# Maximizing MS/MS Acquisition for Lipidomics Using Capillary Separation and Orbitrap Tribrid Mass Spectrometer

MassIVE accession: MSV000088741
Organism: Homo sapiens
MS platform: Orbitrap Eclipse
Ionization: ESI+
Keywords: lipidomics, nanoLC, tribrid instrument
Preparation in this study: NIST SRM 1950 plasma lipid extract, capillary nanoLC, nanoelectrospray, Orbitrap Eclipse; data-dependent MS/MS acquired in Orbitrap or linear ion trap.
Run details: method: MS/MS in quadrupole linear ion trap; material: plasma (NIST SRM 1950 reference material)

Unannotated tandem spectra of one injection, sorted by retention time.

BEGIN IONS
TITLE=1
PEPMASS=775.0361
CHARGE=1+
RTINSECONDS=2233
315.3751 100
314.3000 65
509.9471 34
714.9050 24
425.8060 22
467.8880 20
541.8980 20
577.9451 16
605.0280 14
184.0420 13
513.8481 10
482.8320 9
355.9380 7
524.8521 7
590.9230 7
383.8850 7
440.9440 6
552.1630 5
240.1040 5
514.7970 5
481.8100 4
399.6900 4
END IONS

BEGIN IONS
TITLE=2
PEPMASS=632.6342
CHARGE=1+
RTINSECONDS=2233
264.2130 100
282.2570 15
252.3141 12
466.8600 9
508.9450 8
424.7591 7
550.8690 6
382.6931 6
354.7830 5
614.5101 4
523.8730 3
383.6700 3
481.8920 3
602.8071 3
614.8140 2
265.0950 2
383.1880 2
END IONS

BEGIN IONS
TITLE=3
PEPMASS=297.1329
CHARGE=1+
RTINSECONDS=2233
227.0860 100
225.0500 37
54.9581 31
57.0131 31
72.9860 24
80.9840 18
283.0100 17
91.1220 15
93.0820 14
94.9430 12
83.0171 12
70.9981 12
111.0970 11
229.0380 11
225.9471 10
181.0630 10
279.3111 10
133.0730 8
85.0051 8
109.1220 7
281.1420 6
198.9631 6
END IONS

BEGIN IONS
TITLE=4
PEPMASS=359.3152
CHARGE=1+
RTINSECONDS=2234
99.0040 100
100.0290 36
341.2080 19
56.9520 16
70.9730 13
270.0690 12
95.1251 10
81.0340 10
109.1270 7
97.0731 7
177.0000 7
54.9850 6
72.9260 6
123.1611 5
226.0540 4
111.1171 4
106.9791 3
325.0470 3
173.1170 3
83.0660 3
206.9720 3
91.0361 3
END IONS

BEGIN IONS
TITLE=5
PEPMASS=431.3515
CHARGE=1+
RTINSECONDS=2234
167.0470 100
361.0280 55
91.0250 25
165.1181 24
150.9950 24
206.9850 21
413.1190 21
85.0180 18
133.1240 18
56.9500 17
360.0670 15
73.0500 14
148.9890 14
358.9650 14
165.9931 13
71.0360 13
344.7840 13
111.0180 11
179.0011 11
161.0060 10
181.0641 10
206.1021 10
END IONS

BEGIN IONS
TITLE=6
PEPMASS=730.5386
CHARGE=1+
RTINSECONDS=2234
184.0820 100
185.0051 11
339.3640 5
86.1170 4
124.9571 3
123.1380 2
END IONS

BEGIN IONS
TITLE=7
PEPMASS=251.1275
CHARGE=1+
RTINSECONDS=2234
58.9440 100
149.0190 27
98.9240 25
233.0410 14
56.9260 13
95.0340 11
120.0851 9
153.0090 7
195.1030 5
176.9610 4
162.9780 3
104.9540 3
121.0660 3
108.9780 3
80.9140 3
117.0030 3
175.0190 3
111.0661 3
69.1020 3
106.9940 3
191.1630 2
209.0351 2
END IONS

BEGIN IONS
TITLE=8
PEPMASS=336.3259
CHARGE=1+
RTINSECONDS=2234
95.0520 100
149.0100 80
56.9360 80
109.0800 69
319.2980 67
88.9480 64
121.0281 59
83.0530 47
81.0210 46
151.0441 44
133.0770 41
202.0411 36
161.1311 36
218.8370 33
69.0221 31
212.1240 27
123.0530 27
150.0220 26
276.0991 25
71.0721 22
66.9790 22
179.2240 22
END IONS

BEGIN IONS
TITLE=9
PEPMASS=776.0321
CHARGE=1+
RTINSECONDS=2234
517.9060 100
271.1630 63
609.0870 51
546.0550 48
428.5090 38
429.7570 35
718.8840 34
556.0650 34
528.5231 33
486.6660 33
481.7430 33
599.1271 32
387.7420 27
498.5951 26
482.7000 25
595.1180 24
512.7130 24
743.4530 24
444.7420 23
471.8350 23
581.9420 22
385.9150 22
END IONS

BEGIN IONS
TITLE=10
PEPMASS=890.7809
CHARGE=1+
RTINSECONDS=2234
577.6380 100
591.5441 91
617.5381 73
805.7010 53
746.5730 33
622.3671 33
109.1100 28
96.9931 20
147.0731 20
184.0240 19
603.7781 18
573.4140 17
86.0190 17
673.7731 15
137.1450 12
125.0290 11
707.8710 11
153.8861 11
159.1641 11
166.1011 10
621.3470 10
630.6990 10
END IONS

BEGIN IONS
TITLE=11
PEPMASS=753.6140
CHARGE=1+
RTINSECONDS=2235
183.9540 100
185.0260 29
186.0610 11
570.5491 7
86.1001 3
END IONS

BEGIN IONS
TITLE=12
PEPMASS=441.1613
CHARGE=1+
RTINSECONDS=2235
98.9861 100
352.1520 39
381.3470 14
356.8130 11
181.0940 10
370.7410 10
159.0730 10
265.2930 9
97.1170 7
398.7990 7
356.4230 6
83.0680 6
341.3440 5
385.2841 4
315.0981 4
199.0680 4
127.1060 4
371.3260 4
85.0270 3
111.0440 3
71.0070 3
81.0100 3
END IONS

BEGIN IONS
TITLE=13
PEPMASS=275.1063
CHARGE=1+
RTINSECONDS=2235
105.0220 100
196.9951 57
257.1090 31
122.9900 26
56.9211 15
95.0040 15
149.0430 15
159.0680 13
162.9671 11
161.0150 10
217.1960 10
109.0600 9
97.0570 9
201.0351 8
165.1310 8
80.9710 8
111.0700 8
215.1051 8
69.0220 8
71.0220 7
83.1170 7
233.1880 7
END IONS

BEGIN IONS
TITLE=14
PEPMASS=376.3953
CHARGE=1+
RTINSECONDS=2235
147.0921 100
161.0320 59
95.0861 43
135.0830 39
57.0370 38
123.1011 36
102.0640 32
81.0521 29
333.9261 27
341.1470 24
149.1290 23
97.0611 23
74.0040 23
71.0550 22
95.9170 22
215.0410 22
237.9090 21
133.0351 21
175.0210 21
153.0880 20
358.2380 19
189.2070 19
END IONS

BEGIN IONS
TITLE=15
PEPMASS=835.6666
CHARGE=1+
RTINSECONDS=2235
183.9880 100
652.6660 44
776.5471 28
185.0290 13
86.0340 10
146.9760 4
124.9230 3
END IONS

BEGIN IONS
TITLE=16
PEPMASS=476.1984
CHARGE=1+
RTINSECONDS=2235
142.0600 100
372.1650 52
241.9130 36
227.1560 36
239.9990 28
202.0810 27
238.9860 27
88.0910 25
223.0480 25
240.9851 25
222.0981 24
225.9030 23
223.9830 21
301.8931 21
298.1100 20
220.9660 20
148.8710 19
71.0290 17
224.9160 17
296.0830 17
228.1810 15
123.0250 15
END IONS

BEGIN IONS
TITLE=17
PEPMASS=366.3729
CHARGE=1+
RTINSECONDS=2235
366.3690 100
88.0521 30
56.9720 28
331.2860 25
356.7501 24
101.0590 21
97.1070 20
85.0011 20
135.0680 17
71.0590 16
349.3881 16
68.9860 16
95.1131 16
82.9670 15
111.1060 15
115.1261 13
109.1081 13
58.9050 12
352.9470 8
306.3110 8
55.0781 7
133.0850 7
END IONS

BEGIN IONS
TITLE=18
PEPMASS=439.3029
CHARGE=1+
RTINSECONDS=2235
383.1360 100
327.1430 75
379.2461 11
326.7180 7
102.0250 6
121.0330 4
85.1030 3
91.0680 3
95.0420 3
70.8990 3
83.0651 3
123.1031 3
325.6960 2
403.3150 2
421.2300 2
81.0641 2
111.0241 2
END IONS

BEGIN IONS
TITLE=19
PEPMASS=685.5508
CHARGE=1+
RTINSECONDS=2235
570.6821 100
358.9800 24
360.0290 21
430.0280 15
356.0031 13
225.1641 10
201.9441 9
238.9151 8
81.0350 7
428.9040 7
183.9100 6
284.2490 5
383.1431 5
355.3260 5
342.0980 5
440.1801 5
354.9720 5
220.9861 4
402.0131 4
271.2680 4
73.0150 4
222.0270 4
END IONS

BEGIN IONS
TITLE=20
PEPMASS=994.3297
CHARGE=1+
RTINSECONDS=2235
239.0340 100
221.0920 59
148.9870 43
299.1180 41
369.1251 33
224.7920 25
225.1230 20
529.2731 18
925.6851 14
780.5470 14
295.1890 12
497.8320 11
568.1150 10
596.2090 10
328.6620 9
166.9170 8
313.2291 8
372.4250 8
621.4670 8
415.3791 8
663.1250 8
821.7950 7
END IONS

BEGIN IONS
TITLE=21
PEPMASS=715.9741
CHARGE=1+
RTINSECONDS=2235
512.9070 100
386.6981 56
580.9980 55
485.7910 48
544.8920 41
428.5090 40
484.8370 38
443.7260 37
470.6960 32
523.7111 31
428.8260 30
358.7050 30
607.9991 28
517.0530 24
401.7101 24
427.8440 23
359.0580 22
471.0291 22
511.7680 19
497.7220 18
402.7050 18
524.1680 17
END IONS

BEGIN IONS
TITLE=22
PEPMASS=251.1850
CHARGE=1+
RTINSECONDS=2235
58.9721 100
234.0811 54
196.0820 54
56.9580 50
235.2140 46
101.1141 29
149.1440 26
99.0400 26
60.0140 23
224.1631 22
191.0971 19
149.9740 18
209.2280 16
95.0530 15
234.8770 14
193.1560 14
154.1251 13
206.0710 11
178.2261 11
209.9920 10
66.9251 9
177.2260 9
END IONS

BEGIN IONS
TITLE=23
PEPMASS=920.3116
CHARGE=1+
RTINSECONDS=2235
225.0690 100
220.9510 87
652.6401 58
167.0791 57
294.9970 46
238.9150 44
239.2560 41
369.1861 38
299.1300 35
721.2401 22
485.1490 19
354.7591 19
146.9120 18
313.3560 15
754.2540 15
776.4990 14
224.7410 14
835.7030 12
559.0370 12
408.3840 12
716.8251 12
516.2991 11
END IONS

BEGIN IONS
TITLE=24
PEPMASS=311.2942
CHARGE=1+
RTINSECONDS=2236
239.0130 100
221.0650 82
225.0420 47
72.9601 25
91.0980 21
56.9141 15
227.1010 10
69.0461 9
71.0311 6
85.0640 5
95.1191 5
97.0930 4
81.0110 4
209.0831 4
239.7900 3
223.1260 3
293.3110 3
237.1791 3
148.9991 3
135.0840 3
160.9670 3
55.0160 3
END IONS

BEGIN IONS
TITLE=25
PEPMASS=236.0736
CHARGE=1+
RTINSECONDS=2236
219.0140 100
140.9730 49
56.9500 30
180.0600 24
104.0861 19
55.9901 12
58.0430 12
104.9870 11
101.9790 10
76.9910 8
179.0601 7
133.0561 6
135.0400 5
159.1530 4
81.0241 4
142.9931 3
218.1170 3
44.9660 3
123.0810 3
106.9320 3
194.0280 3
190.0351 3
END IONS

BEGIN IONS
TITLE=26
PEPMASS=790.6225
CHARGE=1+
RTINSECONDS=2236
184.0110 100
493.4350 30
184.9790 23
491.5260 23
573.5441 15
186.0500 14
519.4421 13
575.5130 9
601.6470 8
547.5100 8
545.5200 7
95.0751 6
81.0841 5
86.0901 5
603.5311 4
109.0740 4
731.4681 3
263.0891 3
111.1420 3
517.3051 3
70.9660 3
123.1320 3
END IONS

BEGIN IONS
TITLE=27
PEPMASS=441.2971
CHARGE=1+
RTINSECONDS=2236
99.0930 100
352.0960 37
158.9800 16
315.1230 10
385.1350 9
181.1520 8
135.0140 7
381.3450 7
121.0880 6
71.0390 6
265.2121 6
199.1280 6
95.0040 5
203.2130 5
152.9840 5
123.0590 5
328.1690 5
57.0250 5
83.0550 5
81.0160 4
341.2360 4
405.2510 4
END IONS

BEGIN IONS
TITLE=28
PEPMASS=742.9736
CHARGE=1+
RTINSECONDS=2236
184.0961 100
537.8541 65
619.8051 51
510.8321 48
453.8330 26
411.8410 24
495.9510 23
468.7130 22
426.6931 15
524.9390 14
440.7991 12
482.9120 9
524.6350 9
383.9600 9
355.7740 9
577.7241 8
570.5610 7
511.3430 7
467.9371 6
411.4710 6
86.0701 6
635.1411 6
END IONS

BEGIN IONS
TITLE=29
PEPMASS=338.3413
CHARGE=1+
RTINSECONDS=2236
56.9841 100
213.2000 56
182.1590 46
210.0921 41
83.0530 41
111.0520 37
165.0930 37
87.9980 30
110.1410 30
209.0681 29
266.9810 29
322.2531 29
71.0870 27
148.9770 26
84.0881 25
95.1111 24
193.0410 23
305.3370 23
97.0400 22
164.0220 22
112.1390 22
221.2071 21
END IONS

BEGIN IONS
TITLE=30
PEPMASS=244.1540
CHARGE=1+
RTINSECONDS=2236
82.9921 100
54.9481 98
159.9281 34
72.9620 28
216.0140 16
226.1461 14
188.1160 11
111.9591 9
129.8290 9
157.9030 8
103.0570 6
58.0401 5
163.0541 5
111.1021 5
213.8361 4
100.1030 4
113.9810 4
68.9610 4
56.9360 4
233.8741 4
94.9510 3
179.9980 3
END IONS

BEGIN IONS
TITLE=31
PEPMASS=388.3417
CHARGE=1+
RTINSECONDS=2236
129.0200 100
147.0721 69
111.0571 62
100.9611 23
70.9920 19
355.0201 16
226.9260 8
284.7631 8
226.0550 6
73.0090 5
285.1051 5
148.9341 4
335.3760 4
74.1010 4
242.0140 4
371.1420 4
302.0760 3
228.1071 3
162.1630 3
298.0551 3
238.8920 3
123.0930 3
END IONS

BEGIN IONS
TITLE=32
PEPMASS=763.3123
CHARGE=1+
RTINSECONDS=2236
184.0421 100
185.0650 26
186.0340 17
286.3160 14
86.0560 5
187.0680 4
746.2150 3
100.1300 3
484.9430 2
END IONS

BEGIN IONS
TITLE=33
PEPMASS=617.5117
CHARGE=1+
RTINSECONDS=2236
469.8000 100
427.9590 49
484.9180 47
511.9500 46
553.8340 43
400.7841 41
527.0490 35
357.8950 33
442.8811 33
385.9880 31
121.1081 29
279.2750 28
399.4510 26
384.8790 25
85.0950 22
512.3561 22
425.7281 21
402.9850 21
313.2071 20
339.2970 19
483.9901 17
465.9231 17
END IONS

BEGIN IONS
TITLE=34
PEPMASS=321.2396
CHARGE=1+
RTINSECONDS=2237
98.9560 100
83.1080 87
96.9930 63
57.0480 56
109.0111 52
303.1471 52
95.0581 51
68.9790 50
81.0811 41
123.0980 35
120.9880 28
111.0830 27
70.9710 26
149.0531 25
55.0261 24
134.9830 21
159.1611 21
165.1280 19
85.0040 17
113.1160 17
261.0591 17
275.1951 16
END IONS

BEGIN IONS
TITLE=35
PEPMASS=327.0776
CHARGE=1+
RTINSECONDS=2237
239.0540 100
221.0390 62
225.0340 43
98.9630 39
234.0180 16
153.9670 11
73.0500 11
250.9621 9
56.9211 9
233.0660 7
252.0691 7
311.3321 6
161.0781 6
91.0630 5
164.0471 5
97.1361 5
69.0230 5
111.1400 5
229.0440 4
121.0330 4
174.8861 4
153.1401 3
END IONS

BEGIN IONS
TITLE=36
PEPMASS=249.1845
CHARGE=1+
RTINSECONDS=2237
232.0290 100
56.9541 63
204.0361 50
194.1480 33
81.0780 31
161.0830 29
222.1931 26
162.0200 25
105.0130 23
58.9930 21
158.1721 16
165.9470 15
190.1221 14
150.1440 14
101.0211 12
88.0630 12
123.0891 12
54.9390 10
57.9440 10
66.9250 10
82.8880 10
71.0411 9
END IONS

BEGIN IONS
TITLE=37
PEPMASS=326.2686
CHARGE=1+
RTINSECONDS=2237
241.9510 100
58.9700 67
56.9710 38
183.0550 26
121.1120 24
71.0070 21
88.0451 21
61.9830 14
88.9560 13
165.0060 11
85.0830 10
284.0320 9
266.2210 8
95.1120 8
83.0070 8
308.8790 7
97.1061 7
116.8820 6
308.3080 6
102.1371 6
281.0070 5
263.1711 5
END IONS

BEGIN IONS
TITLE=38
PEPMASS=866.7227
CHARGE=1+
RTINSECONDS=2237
547.5810 100
545.4241 89
184.0700 83
80.9520 75
781.6141 73
147.1070 63
598.4750 63
571.5140 60
569.5180 55
95.0370 52
722.3890 39
597.4321 37
109.0420 33
117.1011 30
593.5280 30
121.0620 30
93.0501 30
621.6260 29
79.0490 29
203.1990 28
135.0481 27
551.5400 26
END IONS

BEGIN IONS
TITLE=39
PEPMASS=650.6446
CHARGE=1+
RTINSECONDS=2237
264.2910 100
550.9291 28
632.7220 27
282.2870 21
508.9210 20
466.8090 15
424.8610 13
252.1541 12
582.9561 12
523.9041 9
184.0941 7
368.3480 5
481.7770 5
383.0270 5
614.8350 4
354.8510 4
397.7140 4
482.2370 3
439.7840 3
265.1500 3
602.6300 3
284.3410 3
END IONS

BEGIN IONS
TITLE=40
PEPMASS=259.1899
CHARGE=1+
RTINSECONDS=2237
123.0031 100
128.9960 78
111.0500 56
100.9940 50
175.0790 44
189.1361 42
83.0440 42
241.0760 39
217.0990 38
95.1000 34
57.0890 34
203.1931 29
147.0710 28
121.0990 25
81.0830 23
133.1551 22
98.9710 21
161.1020 21
70.8970 20
199.0970 20
149.0870 20
68.9220 20
END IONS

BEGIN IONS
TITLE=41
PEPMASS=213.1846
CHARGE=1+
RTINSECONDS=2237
68.9940 100
56.9410 69
54.9660 63
83.0920 63
99.1021 48
157.0070 45
141.0900 42
97.0301 39
125.0620 35
111.0971 30
128.9541 28
195.1470 27
93.0950 26
171.0740 26
109.0340 25
94.9580 24
127.0551 22
138.9450 21
137.1630 19
143.1521 19
125.9190 19
66.9871 18
END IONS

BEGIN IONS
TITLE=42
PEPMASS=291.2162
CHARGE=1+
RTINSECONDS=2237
121.0010 100
197.0950 43
57.0031 41
123.0410 32
105.0021 27
95.1280 21
179.0600 19
109.0551 18
255.2631 17
245.1180 16
81.0570 15
203.0521 15
213.0601 14
149.1320 14
137.1110 13
85.0221 12
59.0000 11
68.9820 10
175.1080 9
83.1050 9
70.9350 8
231.2040 8
END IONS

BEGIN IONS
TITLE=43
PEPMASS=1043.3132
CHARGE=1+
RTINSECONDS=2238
553.0460 100
584.9431 50
525.9800 39
469.0400 36
510.8140 32
384.9900 28
468.6700 27
441.8300 22
426.9611 21
551.8150 20
483.9020 20
510.0960 18
371.8940 17
484.9290 15
425.7740 13
698.9611 13
511.2010 12
357.0061 11
401.0350 10
354.9170 10
467.8651 10
620.8900 10
END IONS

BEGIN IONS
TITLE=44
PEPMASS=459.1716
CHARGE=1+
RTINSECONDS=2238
383.2930 100
159.0350 72
225.9630 56
225.0730 53
300.1840 39
239.0291 30
167.1130 29
299.1081 24
240.1080 24
222.1600 22
220.9051 20
73.0090 17
148.9260 15
296.0480 15
91.0830 14
149.9680 14
119.0640 14
123.1550 12
370.2001 11
221.2080 11
168.0530 10
280.8800 7
END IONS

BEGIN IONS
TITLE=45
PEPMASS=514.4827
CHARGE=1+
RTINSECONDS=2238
88.0721 100
356.7400 35
384.7020 25
426.7280 17
100.0360 17
399.7380 11
385.2991 7
71.0091 7
427.2801 4
160.8621 4
425.3630 4
371.7600 4
383.4560 4
443.5081 3
360.8351 3
393.2771 3
268.3260 3
411.0361 3
231.2700 3
73.9581 3
366.9760 3
262.9450 3
END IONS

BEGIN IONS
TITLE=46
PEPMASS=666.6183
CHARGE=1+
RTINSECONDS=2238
542.5300 100
369.1920 75
648.7580 66
515.8950 48
624.7770 42
543.0120 37
498.2600 37
553.1420 36
161.0620 33
458.8230 28
416.4561 27
147.0800 25
431.4430 21
73.9400 19
497.1281 19
515.5341 18
265.8690 18
95.0500 18
203.1681 17
441.1650 17
458.2650 16
541.0800 15
END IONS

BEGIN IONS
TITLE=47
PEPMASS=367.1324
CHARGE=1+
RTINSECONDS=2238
101.0741 100
196.9840 85
198.0370 81
58.9490 21
350.1580 10
353.7530 9
87.0710 8
102.1171 7
306.1660 6
333.3930 6
123.1040 6
248.9631 5
230.0191 5
74.0620 5
121.1381 5
311.0930 5
206.9840 5
181.9520 4
142.0800 4
70.9350 4
326.2010 4
203.1260 4
END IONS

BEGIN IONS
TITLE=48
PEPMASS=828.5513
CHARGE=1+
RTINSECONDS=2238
645.4641 100
184.0800 98
769.5090 41
623.6111 20
146.9560 17
86.1080 14
185.1491 7
646.1440 6
568.3210 5
264.0690 4
770.0960 4
572.2271 4
603.4750 3
95.0080 3
782.7200 3
155.0781 3
648.7280 3
798.4950 3
87.1190 3
397.0361 3
512.5790 3
779.0070 3
END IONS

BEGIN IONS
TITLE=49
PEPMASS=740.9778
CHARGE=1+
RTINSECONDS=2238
184.1140 100
185.0720 27
535.9780 21
465.3121 20
409.8281 18
467.2880 18
618.1730 17
424.7601 16
508.7580 15
451.8811 15
438.7800 14
494.1221 12
466.6930 12
86.0270 12
617.8010 11
523.3870 11
575.9130 10
66.9961 8
617.4971 8
467.9080 8
475.7810 6
491.9910 6
END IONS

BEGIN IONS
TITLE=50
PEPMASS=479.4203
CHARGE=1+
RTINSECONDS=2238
142.0551 100
298.0871 47
71.0230 36
88.0900 34
226.9610 34
372.2271 32
149.1081 31
300.9801 29
240.0850 26
121.0811 25
81.0611 25
56.9170 24
95.1241 24
123.0710 24
242.0960 22
334.7210 21
69.0200 20
224.9420 19
219.2721 19
223.1340 17
284.1990 16
301.9140 16
END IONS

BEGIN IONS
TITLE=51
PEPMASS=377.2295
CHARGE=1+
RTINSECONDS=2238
336.2120 100
102.0571 62
105.0620 33
135.0000 28
128.9590 16
184.8821 15
95.0370 15
99.9681 15
178.9640 15
56.9590 14
318.2440 14
355.4090 13
293.0771 12
335.1490 12
184.2351 11
122.9140 10
111.0430 10
300.2800 8
325.2250 8
148.9520 8
81.0750 7
361.1580 6
END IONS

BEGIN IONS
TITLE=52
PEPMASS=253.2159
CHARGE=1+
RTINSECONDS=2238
197.1800 100
99.0080 100
56.9460 74
109.1070 49
94.9901 47
141.0170 47
179.1021 37
229.0080 30
123.1480 30
69.0270 29
97.0890 29
211.0031 29
85.0450 27
81.0500 26
121.0771 25
155.0720 23
107.1350 20
83.1180 18
67.0570 17
225.2140 17
189.0880 16
207.0490 16
END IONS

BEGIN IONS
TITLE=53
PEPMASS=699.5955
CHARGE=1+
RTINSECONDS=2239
104.9050 100
239.1091 92
298.9950 70
224.9470 60
300.1530 43
167.0270 41
149.0571 39
295.0091 36
296.1480 35
239.9950 31
368.9100 29
220.9390 25
72.9630 23
226.0281 23
221.2420 21
82.9771 17
76.9591 16
227.0130 15
370.2690 15
168.0620 15
281.8160 14
635.9160 13
END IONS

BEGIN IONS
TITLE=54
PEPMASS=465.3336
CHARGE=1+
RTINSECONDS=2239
361.9060 100
432.0820 57
361.2290 39
97.0270 29
342.9600 28
359.9450 28
360.8840 25
447.2780 25
71.0591 23
56.9570 23
149.0581 22
69.0420 20
109.0910 20
205.1330 20
72.9311 20
135.0820 19
121.0591 16
171.1190 16
139.1670 16
111.0670 15
429.3401 14
91.1050 14
END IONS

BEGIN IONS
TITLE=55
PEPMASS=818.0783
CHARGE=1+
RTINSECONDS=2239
520.4431 100
184.0610 94
519.4750 40
600.4930 40
95.0091 24
80.9120 17
574.4610 14
520.9510 10
123.1140 10
83.0031 9
109.0691 8
599.4051 8
484.5891 6
83.9350 6
547.0031 6
546.3810 6
161.0010 6
758.5930 6
573.4590 6
185.0570 6
163.1261 6
720.0520 5
END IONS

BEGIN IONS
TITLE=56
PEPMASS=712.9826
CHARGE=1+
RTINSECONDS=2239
381.8461 100
507.9371 91
423.7101 88
467.3150 64
439.3540 64
411.3060 61
561.9430 54
511.8220 51
465.9051 51
424.0890 47
589.0270 43
575.8660 38
353.7480 38
495.7490 37
551.6350 33
470.0370 31
603.1360 31
579.6340 30
540.1390 29
576.3870 29
577.7460 25
577.3100 23
END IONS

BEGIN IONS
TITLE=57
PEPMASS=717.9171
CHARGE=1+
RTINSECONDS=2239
511.9160 100
469.9540 80
580.0260 78
606.9161 55
427.8541 50
484.9290 37
386.0460 32
515.7621 32
426.7260 30
483.6730 29
400.8031 25
384.7580 24
399.6581 22
592.8531 20
543.7230 20
184.0730 20
468.7600 19
494.8780 19
564.9180 18
524.8780 17
516.2711 17
592.3710 16
END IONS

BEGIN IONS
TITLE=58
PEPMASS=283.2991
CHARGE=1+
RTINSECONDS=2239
142.1181 100
88.0810 36
54.9471 11
56.9951 5
69.0011 3
71.0871 3
83.1090 2
END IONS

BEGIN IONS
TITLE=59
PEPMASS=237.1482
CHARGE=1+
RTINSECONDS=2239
220.0990 100
56.9341 84
95.0721 66
58.9670 58
141.9660 47
123.0501 41
105.0331 40
83.0950 39
81.0270 38
107.0730 34
219.0490 32
68.9930 32
181.1050 31
137.1210 31
141.0520 31
135.1350 30
191.2340 30
177.1160 30
93.0891 27
148.9510 25
109.0680 23
97.0781 23
END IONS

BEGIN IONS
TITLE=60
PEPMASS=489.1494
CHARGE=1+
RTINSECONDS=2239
104.9711 100
411.1380 83
123.0270 56
418.8751 52
400.9441 31
376.9680 24
377.2970 21
376.3530 20
210.9641 18
74.1070 17
345.2670 16
120.0540 15
418.4921 12
419.2280 12
471.2260 11
393.1671 10
111.1000 9
375.2870 9
124.9341 8
177.2020 8
446.2171 8
184.9731 7
END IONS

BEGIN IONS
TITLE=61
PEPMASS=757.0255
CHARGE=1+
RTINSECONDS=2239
183.9810 100
551.9360 49
383.7230 35
184.9081 22
715.4350 14
697.3271 12
425.8791 11
440.8530 10
424.8430 10
583.9760 9
354.7710 9
495.0540 8
225.2441 8
440.0781 8
398.7270 7
525.0551 7
441.9150 7
455.3100 7
333.1020 7
467.8300 7
696.8560 6
423.7260 6
END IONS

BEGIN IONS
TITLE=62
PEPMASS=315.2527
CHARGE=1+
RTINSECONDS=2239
139.1181 100
203.0741 91
121.1551 56
56.9711 40
91.0780 40
149.0530 36
226.0930 35
54.9300 35
70.9370 34
81.0541 29
92.0461 25
69.0411 20
185.1640 19
93.0800 18
111.0510 16
225.0191 12
95.0840 11
81.9510 11
150.9660 9
159.0771 8
99.1260 8
78.9210 7
END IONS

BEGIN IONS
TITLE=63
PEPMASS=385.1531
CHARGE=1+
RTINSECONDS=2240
227.0570 100
224.9240 62
222.9830 45
241.0370 43
358.9661 42
239.0750 31
300.9850 30
91.0431 24
221.1580 23
229.1140 23
149.0171 23
225.9790 21
167.0751 21
298.1720 19
168.9400 18
72.9430 18
150.9851 16
299.2940 15
296.9270 13
99.0231 11
240.1591 11
331.1790 11
END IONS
